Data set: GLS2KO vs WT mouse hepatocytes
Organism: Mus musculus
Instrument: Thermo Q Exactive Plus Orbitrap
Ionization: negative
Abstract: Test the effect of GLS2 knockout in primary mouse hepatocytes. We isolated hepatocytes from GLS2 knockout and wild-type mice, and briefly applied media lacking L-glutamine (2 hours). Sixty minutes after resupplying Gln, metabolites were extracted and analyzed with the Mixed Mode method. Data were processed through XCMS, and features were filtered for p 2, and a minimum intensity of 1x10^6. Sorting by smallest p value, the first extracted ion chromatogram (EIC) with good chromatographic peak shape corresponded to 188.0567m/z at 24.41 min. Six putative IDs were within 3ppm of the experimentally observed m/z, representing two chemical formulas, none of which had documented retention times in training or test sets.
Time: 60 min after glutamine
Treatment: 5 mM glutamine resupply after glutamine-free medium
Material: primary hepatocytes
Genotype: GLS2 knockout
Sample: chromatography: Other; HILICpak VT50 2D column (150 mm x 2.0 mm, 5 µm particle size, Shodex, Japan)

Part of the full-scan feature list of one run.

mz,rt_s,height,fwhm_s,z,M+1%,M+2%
242.0651,1823,1.9e5,149,-,-,-
170.0438,1823,8.3e4,145,1,3,-
126.9253,1823,5.1e4,10,-,-,-
91.0039,1826,2.2e5,15,-,-,-
127.0513,1826,1.6e5,8,-,-,-
126.7601,1826,5.2e4,6,-,-,-
119.0353,1827,8.8e4,18,-,-,-
72.9933,1827,6.9e4,8,-,-,-
126.8854,1827,4.0e4,14,-,-,-
126.9255,1829,5.0e4,12,-,-,-
96.9698,1831,6.3e4,9,-,-,-
91.0039,1832,2.1e5,6,-,-,-
72.9933,1835,8.4e4,14,-,-,-
85.0045,1835,7.3e4,41,-,-,-
128.9597,1836,8.4e4,297,-,-,-
126.7590,1837,2.0e5,13,-,-,-
248.9609,1839,1.4e5,108,1,4,-
316.9488,1839,8.9e4,99,-,-,-
96.9698,1839,7.2e4,18,-,-,-
113.9892,1840,5.4e4,114,-,-,-
127.0512,1841,2.6e5,5,-,-,-
126.7602,1841,4.9e4,6,-,-,-
75.0752,1841,4.8e4,5,-,-,-
102.9570,1846,4.0e4,11,-,-,-
127.0522,1848,9.3e4,8,-,-,-
126.8849,1848,4.9e4,6,-,-,-
126.9246,1848,4.8e4,4,-,-,-
126.7594,1849,1.9e5,4,-,-,-
127.0510,1850,1.3e5,5,-,-,-
126.9255,1850,5.6e4,5,-,-,-
126.7591,1854,2.4e5,5,-,-,-
126.8854,1855,4.6e4,5,-,-,-
91.0039,1859,2.5e5,24,-,-,-
119.0353,1859,1.0e5,63,-,-,-
126.8857,1859,4.2e4,8,-,-,-
102.9570,1860,4.2e4,8,-,-,-
72.9933,1861,9.2e4,5,-,-,-
126.9256,1861,4.2e4,11,-,-,-
127.0512,1865,1.5e5,13,-,-,-
126.7590,1869,1.6e5,15,-,-,-
